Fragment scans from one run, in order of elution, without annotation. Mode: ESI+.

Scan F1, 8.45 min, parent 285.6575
Large, >30% at m/z 86.0961, 116.0038, 135.1178, 139.0098, 152.0573, 167.0245, 180.9597, 184.0724, 196.0759, 213.0955, 224.1039, 243.1407, 246.8953, 281.0161.

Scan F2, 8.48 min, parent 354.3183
Medium, 5-30% at m/z 77.0124, 101.0452, 129.0752, 137.0542, 163.0740, 175.0220, 229.0699, 311.1303, 332.2920, 345.1132, 349.3166, 352.0595.
Large, >30% at m/z 331.3071, 354.3154.

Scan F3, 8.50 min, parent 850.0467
Medium, 5-30% at m/z 104.1057, 165.1169, 219.0566, 245.9464, 258.9654, 431.9484, 533.7915, 540.8210, 594.8908, 696.0242, 696.9483, 809.0042, 850.0416.
Large, >30% at m/z 807.9990.

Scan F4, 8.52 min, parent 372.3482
Medium, 5-30% at m/z 95.0841, 101.0623, 113.1258, 129.0542, 147.0708, 168.0119, 184.0374, 254.8773, 270.2780, 271.2866, 343.1848, 346.0743.
Large, >30% at m/z 129.0898, 372.3502.

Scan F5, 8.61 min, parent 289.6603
Medium, 5-30% at m/z 81.0748, 149.1315, 184.0354, 199.9510, 253.9604, 256.0083, 261.1225, 270.9707, 278.1474, 283.2693.
Large, >30% at m/z 184.0744, 214.9443, 237.9979, 240.1005.

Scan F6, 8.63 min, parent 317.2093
Medium, 5-30% at m/z 113.9751, 158.0826, 181.0691, 214.9397, 238.1815, 242.9956, 271.8699, 281.1452, 289.1446, 295.2284, 309.0952, 313.1587, 315.1574.
Large, >30% at m/z 317.2081.

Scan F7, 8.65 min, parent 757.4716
Small, <5% at m/z 171.0610, 225.9494, 331.1721, 347.1650, 361.2444, 365.1651, 419.1046, 420.1867, 472.1291, 522.3690, 742.9050.
Medium, 5-30% at m/z 184.0750, 243.1216.
Large, >30% at m/z 757.4739.

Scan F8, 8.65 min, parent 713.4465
Small, <5% at m/z 89.0596, 104.1110, 142.0594, 182.0381, 209.0489, 287.1474, 298.0645, 391.1889, 463.2515, 541.3274, 641.3480, 681.3687, 710.4003.
Large, >30% at m/z 713.4446.

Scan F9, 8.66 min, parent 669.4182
Small, <5% at m/z 175.0280, 188.1516, 227.0588, 256.0475, 259.1148, 297.0722, 365.2208, 442.1407, 606.9785.
Medium, 5-30% at m/z 184.0763, 185.0759, 243.1180, 666.3986.
Large, >30% at m/z 669.4188.

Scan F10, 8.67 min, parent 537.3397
Small, <5% at m/z 80.9463, 132.9617, 153.0263, 180.0511, 184.0704, 200.1323, 271.1634, 277.0970, 290.9111, 325.6501, 340.9852, 470.7625, 506.0125.
Large, >30% at m/z 537.3386.

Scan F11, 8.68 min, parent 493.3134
Small, <5% at m/z 93.0745, 115.0352, 126.0018, 185.0774, 186.9476, 212.9996, 301.8063, 321.0834, 381.2163, 431.0694, 434.1569.
Medium, 5-30% at m/z 104.1068, 184.0748.
Large, >30% at m/z 493.3137.

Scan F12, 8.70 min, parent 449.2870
Medium, 5-30% at m/z 208.9660, 243.9405, 262.0072, 262.9406, 265.1527, 278.8895, 285.1378, 383.1619, 386.8914, 398.6668, 401.0036, 401.1625, 401.6588.
Large, >30% at m/z 449.2862.

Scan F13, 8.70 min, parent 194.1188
Medium, 5-30% at m/z 89.0597, 95.0103, 107.0568, 107.0826, 109.9619, 136.0504, 147.0550, 169.9836, 173.0225, 175.0725, 182.0878, 187.9707.
Large, >30% at m/z 135.0440, 194.1159.

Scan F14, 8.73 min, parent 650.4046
Medium, 5-30% at m/z 86.0981, 102.0650, 233.0659, 277.2285, 345.1146, 346.2354, 440.7982, 552.6564, 573.5952, 605.3787, 606.9570, 648.4273.
Large, >30% at m/z 184.0726, 650.3990.

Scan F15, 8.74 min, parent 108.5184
Medium, 5-30% at m/z 77.9998, 86.0076, 86.0277, 98.0160, 99.9504, 104.0178.
Large, >30% at m/z 87.0039, 96.0107.

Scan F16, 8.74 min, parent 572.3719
Medium, 5-30% at m/z 95.0821, 101.0622, 240.9121, 315.1505, 334.8273, 354.9284, 488.7267, 511.1588, 526.5035, 554.3923, 568.9955, 570.3478.
Large, >30% at m/z 184.0742, 572.3695.

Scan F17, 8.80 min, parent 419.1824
Medium, 5-30% at m/z 108.0447, 157.1243, 185.0136, 185.1307, 208.8927, 227.0242, 261.1023, 285.1103, 291.0174, 369.0365, 386.0910, 387.8747, 398.0162.
Large, >30% at m/z 419.1830.

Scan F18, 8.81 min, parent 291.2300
Medium, 5-30% at m/z 82.9454, 84.9635, 101.0597, 139.0049, 153.0020, 177.9210, 184.0354, 201.8623, 205.9443, 224.1201, 225.0467, 233.0902, 255.9445.
Large, >30% at m/z 291.2301.

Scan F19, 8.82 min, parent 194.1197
Medium, 5-30% at m/z 77.0398, 98.9869, 100.9720, 114.9548, 134.9706, 135.0640, 138.0682, 149.0155, 153.9770, 154.9697, 166.0385, 181.1151.
Large, >30% at m/z 135.0456, 194.1172.

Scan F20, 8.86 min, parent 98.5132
Medium, 5-30% at m/z 77.0026, 78.0018, 86.0098, 88.0049, 88.0238.
Large, >30% at m/z 87.0063, 96.0108.

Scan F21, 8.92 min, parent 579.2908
Medium, 5-30% at m/z 147.1018, 184.0720, 215.9937, 219.1128, 230.1060, 273.2366, 279.1245, 291.0337, 296.0300, 318.9569, 524.1909, 571.1247, 576.3354.
Large, >30% at m/z 301.1405.

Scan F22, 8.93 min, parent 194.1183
Small, <5% at m/z 171.9636.
Medium, 5-30% at m/z 82.0271, 109.9591, 116.0026, 133.9685, 136.0486, 151.9488, 152.9725, 153.9460, 169.9491.
Large, >30% at m/z 135.0436, 194.1165.

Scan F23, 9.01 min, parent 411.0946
Medium, 5-30% at m/z 133.9718, 139.0099, 143.0155, 291.1142, 292.1918, 330.0637, 353.0875, 353.1867, 354.4274, 369.9911, 376.1072, 389.8831, 392.8705.
Large, >30% at m/z 411.0940.

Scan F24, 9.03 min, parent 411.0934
Medium, 5-30% at m/z 99.9913, 193.9908, 205.0451, 208.0308, 240.0991, 299.6713, 332.1637, 360.2495, 365.8352, 374.7048, 397.2440, 398.2307, 409.2917.
Large, >30% at m/z 411.0945.

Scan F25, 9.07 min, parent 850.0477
Medium, 5-30% at m/z 216.0576, 228.9155, 245.9425, 319.9359, 339.9426, 344.9904, 423.0061, 492.4653, 580.2267, 591.3534, 675.9821, 729.0429, 809.0040.
Large, >30% at m/z 807.9952.

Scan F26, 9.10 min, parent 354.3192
Medium, 5-30% at m/z 77.0063, 85.0476, 87.0265, 139.0719, 187.9395, 197.0805, 268.8662, 280.1640, 317.1372, 332.3108, 349.3149.
Large, >30% at m/z 313.2932, 331.3014, 354.3175.

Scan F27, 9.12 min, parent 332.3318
Small, <5% at m/z 92.0584, 109.1058, 124.9992, 196.0141, 217.0415, 253.1068, 277.1742, 286.1534, 287.1298.
Medium, 5-30% at m/z 91.0557, 155.0299, 240.2691, 241.2713.
Large, >30% at m/z 332.3305.

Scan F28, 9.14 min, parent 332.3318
Small, <5% at m/z 99.0432, 99.9958, 153.0247, 155.9708, 227.9769, 236.9358, 241.1141, 308.9029, 309.8564, 311.0623, 326.8825.
Medium, 5-30% at m/z 91.0554, 240.2673.
Large, >30% at m/z 332.3302.

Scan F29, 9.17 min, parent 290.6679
Large, >30% at m/z 104.1079, 105.1117, 153.0275, 155.1025, 163.0159, 184.0764, 215.9462, 249.1823, 252.9586, 255.9979, 274.0409, 274.1776, 281.8524, 282.0063.

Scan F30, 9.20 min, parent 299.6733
Medium, 5-30% at m/z 85.1015, 112.9915, 118.9205, 136.9319, 180.9594, 192.9595, 240.1008, 280.2342, 281.8293, 290.8360, 291.1701, 296.0613.
Large, >30% at m/z 184.0778, 299.6732.

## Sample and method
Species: Mus musculus
MS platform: maXis 4G
Material: peripheral blood plasma
Dose: undiluted
Setting: germ-free
Extract: methanol
Title: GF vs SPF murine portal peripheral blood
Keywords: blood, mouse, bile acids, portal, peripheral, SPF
